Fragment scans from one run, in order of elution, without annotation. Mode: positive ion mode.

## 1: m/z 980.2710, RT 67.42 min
147.065 | 5
149.045 | 77
167.055 | 22
184.073 | 4
221.084 | 71
225.043 | 64
239.094 | 50
266.998 | 5
281.051 | 60
285.009 | 32
295.103 | 5
299.061 | 100
326.966 | 4
341.017 | 48
344.976 | 21
355.069 | 87
359.028 | 98
400.984 | 9
415.036 | 41
418.996 | 7
429.088 | 18
475.001 | 7

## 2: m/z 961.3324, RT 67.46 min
611.669 | 3
655.668 | 2
819.989 | 3
829.918 | 2
836.922 | 2
856.048 | 2
885.116 | 3
899.090 | 2
900.987 | 7
901.903 | 10
903.138 | 8
915.121 | 2
923.075 | 3
925.006 | 8
925.997 | 37
927.013 | 21
929.108 | 4
930.030 | 2
943.024 | 28
943.974 | 100
945.019 | 66
946.064 | 3

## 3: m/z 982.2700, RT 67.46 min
149.045 | 100
167.055 | 25
221.084 | 77
225.042 | 66
239.094 | 50
281.051 | 60
282.051 | 17
285.009 | 31
299.061 | 100
300.062 | 28
301.059 | 30
341.017 | 35
343.016 | 16
355.069 | 65
356.070 | 30
357.067 | 32
359.028 | 81
360.028 | 31
361.025 | 32
415.035 | 27
417.034 | 18
429.089 | 18

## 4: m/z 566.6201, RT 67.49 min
125.104 | 2
139.076 | 2
167.177 | 1
267.326 | 8
272.300 | 1
297.364 | 1
299.371 | 3
301.251 | 1
309.386 | 11
520.720 | 2
531.611 | 1
536.778 | 2
547.764 | 4
548.886 | 24
549.698 | 100

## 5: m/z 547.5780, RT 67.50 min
123.093 | 6
137.080 | 6
151.159 | 12
165.160 | 8
179.165 | 6
193.171 | 11
267.201 | 5
277.343 | 5
295.322 | 7
305.313 | 5
307.341 | 5
309.332 | 9
361.289 | 6
365.418 | 7
407.458 | 7
421.511 | 10
435.530 | 12
449.455 | 8
477.581 | 7
528.738 | 5
529.638 | 100
530.639 | 43

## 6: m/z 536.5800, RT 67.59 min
281.034 | 19
296.840 | 2
503.178 | 30
517.786 | 3
519.146 | 100
519.852 | 4

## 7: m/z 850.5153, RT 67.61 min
184.044 | 98
522.664 | 16
536.349 | 17
577.743 | 20
594.632 | 13
597.064 | 15
607.073 | 17
627.009 | 15
705.903 | 13
709.881 | 21
722.329 | 16
790.959 | 47
791.799 | 72
792.735 | 25
793.643 | 17
794.745 | 32
815.252 | 16
815.946 | 29
818.843 | 19
832.132 | 44
833.058 | 100
834.137 | 18

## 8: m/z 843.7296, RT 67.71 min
184.035 | 100
184.917 | 3
495.569 | 1
496.475 | 1
523.587 | 5
524.535 | 8
552.672 | 2
642.713 | 2
658.707 | 2
702.878 | 3
755.952 | 1
766.900 | 1
770.021 | 1
783.903 | 5
784.858 | 2
785.995 | 2
794.724 | 3
807.910 | 4
811.928 | 2
825.227 | 8
825.941 | 60
826.898 | 3

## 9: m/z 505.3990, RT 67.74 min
123.129 | 20
151.096 | 23
165.177 | 18
179.182 | 28
193.147 | 23
235.291 | 69
236.210 | 22
245.246 | 18
253.251 | 24
263.237 | 54
281.285 | 74
283.177 | 36
319.327 | 18
393.369 | 19
403.340 | 30
421.472 | 25
431.529 | 20
433.486 | 23
445.459 | 39
486.909 | 100
488.516 | 68
497.119 | 21

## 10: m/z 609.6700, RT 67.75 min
221.159 | 4
281.153 | 5
300.375 | 5
355.148 | 100
355.758 | 6
371.156 | 5
553.617 | 4
563.695 | 8
577.378 | 5
590.829 | 31
591.793 | 33
592.830 | 15

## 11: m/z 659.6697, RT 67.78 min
281.328 | 7
295.297 | 8
309.363 | 8
323.347 | 9
337.364 | 9
351.388 | 9
365.412 | 9
379.413 | 7
393.454 | 9
407.418 | 10
421.510 | 7
435.463 | 9
463.536 | 8
491.515 | 9
533.703 | 7
575.783 | 7
589.709 | 7
601.710 | 9
603.818 | 8
613.774 | 7
623.796 | 10
641.809 | 100

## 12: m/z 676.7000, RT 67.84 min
278.289 | 2
393.436 | 4
602.758 | 2
603.797 | 3
604.880 | 5
616.810 | 4
618.851 | 12
619.860 | 2
620.756 | 5
630.882 | 4
631.891 | 2
632.742 | 3
634.861 | 2
640.773 | 9
641.817 | 15
643.811 | 4
644.867 | 10
648.901 | 7
657.858 | 9
658.835 | 100
659.800 | 69
660.496 | 4

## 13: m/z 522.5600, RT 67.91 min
272.277 | 44
504.583 | 100
505.554 | 35

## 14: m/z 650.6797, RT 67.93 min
267.230 | 2
295.346 | 23
310.355 | 3
323.400 | 27
324.402 | 3
326.395 | 30
338.419 | 3
352.431 | 2
354.438 | 26
356.430 | 4
366.413 | 3
537.684 | 4
590.748 | 4
592.743 | 4
594.682 | 3
604.737 | 3
614.758 | 2
615.820 | 5
622.971 | 2
631.922 | 4
632.816 | 100
633.770 | 23

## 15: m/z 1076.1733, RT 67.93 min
268.300 | 3
296.331 | 9
297.334 | 3
506.565 | 1
507.568 | 1
524.575 | 100
525.579 | 71
534.596 | 2
535.596 | 1
538.591 | 21
539.594 | 15
552.607 | 96
553.610 | 80

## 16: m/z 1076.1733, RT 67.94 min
524.674 | 92
525.617 | 3
538.704 | 17
550.780 | 1
552.008 | 4
552.705 | 100
553.653 | 2
1076.160 | 1

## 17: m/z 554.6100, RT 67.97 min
535.915 | 100
536.875 | 3

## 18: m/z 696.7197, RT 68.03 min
311.329 | 14
440.524 | 55
454.522 | 18
550.771 | 6
551.703 | 11
564.725 | 21
565.731 | 30
579.803 | 5
583.707 | 6
608.811 | 7
613.855 | 5
631.809 | 7
633.850 | 6
636.708 | 6
638.718 | 7
640.731 | 7
650.927 | 6
661.759 | 11
662.804 | 5
677.851 | 21
678.840 | 100
679.763 | 25

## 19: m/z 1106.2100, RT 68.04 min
296.331 | 3
297.333 | 2
535.599 | 2
552.607 | 48
553.610 | 100
554.613 | 47

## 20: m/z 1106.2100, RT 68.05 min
552.744 | 52
553.732 | 100
554.689 | 52
555.514 | 2

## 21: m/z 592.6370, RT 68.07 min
574.775 | 100

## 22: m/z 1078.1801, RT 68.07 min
268.299 | 2
269.303 | 2
296.331 | 7
297.334 | 5
507.568 | 1
524.576 | 52
525.579 | 95
526.583 | 46
535.599 | 2
539.596 | 1
552.607 | 47
553.610 | 100
554.614 | 53

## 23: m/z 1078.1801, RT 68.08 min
524.742 | 52
525.717 | 92
526.684 | 38
527.618 | 1
539.778 | 1
552.763 | 56
553.740 | 100
554.704 | 49
555.611 | 1
1078.169 | 3

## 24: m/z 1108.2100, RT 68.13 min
296.332 | 2
297.333 | 4
298.338 | 3
536.604 | 1
552.607 | 15
553.610 | 67
554.613 | 100
555.616 | 64
556.619 | 16

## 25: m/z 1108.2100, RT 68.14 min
536.853 | 1
552.744 | 17
553.791 | 68
554.770 | 100
555.723 | 68
556.713 | 18

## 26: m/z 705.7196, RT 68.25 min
95.086 | 7
97.101 | 4
109.101 | 6
111.117 | 3
112.076 | 2
123.117 | 7
124.112 | 3
124.999 | 2
125.132 | 2
137.133 | 2
154.120 | 2
169.134 | 2
184.073 | 100
185.077 | 11
186.077 | 2
327.078 | 4
398.398 | 8
453.219 | 7
574.587 | 9
579.358 | 11
686.723 | 3
687.725 | 6

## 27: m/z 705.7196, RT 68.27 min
184.062 | 19
398.482 | 6
453.313 | 4
564.677 | 3
574.751 | 26
579.386 | 21
580.379 | 7
617.881 | 3
629.539 | 3
631.656 | 3
645.818 | 9
646.822 | 5
647.741 | 5
659.774 | 4
661.767 | 4
669.775 | 10
670.780 | 7
673.792 | 5
677.784 | 4
686.848 | 30
687.815 | 100
688.817 | 15

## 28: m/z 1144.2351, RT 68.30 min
351.293 | 3
515.587 | 4
533.684 | 4
539.454 | 8
541.563 | 3
552.758 | 34
570.019 | 3
592.750 | 100
668.690 | 3
747.807 | 4
810.811 | 11
832.109 | 3
891.745 | 8
912.108 | 3
953.717 | 4
956.105 | 5
1012.123 | 3
1084.228 | 6
1084.948 | 5
1085.938 | 4
1112.091 | 10
1126.086 | 20

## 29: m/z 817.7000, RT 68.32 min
184.023 | 100
184.973 | 20
186.017 | 6
518.604 | 5
521.547 | 7
522.658 | 16
544.572 | 6
545.570 | 10
546.569 | 24
548.592 | 14
549.589 | 8
550.582 | 21
571.645 | 7
572.662 | 17
574.650 | 6
676.704 | 11
758.013 | 5
781.844 | 7
782.821 | 16
799.169 | 11
799.933 | 62
800.828 | 79

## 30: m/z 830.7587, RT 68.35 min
184.033 | 15
184.959 | 2
565.711 | 1
645.843 | 1
689.774 | 100
690.719 | 3
743.071 | 1
771.095 | 6
771.715 | 5
773.113 | 2
794.964 | 2
798.999 | 2
812.131 | 1
812.942 | 23
813.886 | 6

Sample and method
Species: Homo sapiens
Mass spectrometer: LTQ Orbitrap Velos
Preparation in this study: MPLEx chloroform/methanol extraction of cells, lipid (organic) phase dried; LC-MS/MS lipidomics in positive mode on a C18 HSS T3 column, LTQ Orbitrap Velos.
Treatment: icMERS-CoV infection
Time: 24 h
Material: primary lung fibroblasts
Method: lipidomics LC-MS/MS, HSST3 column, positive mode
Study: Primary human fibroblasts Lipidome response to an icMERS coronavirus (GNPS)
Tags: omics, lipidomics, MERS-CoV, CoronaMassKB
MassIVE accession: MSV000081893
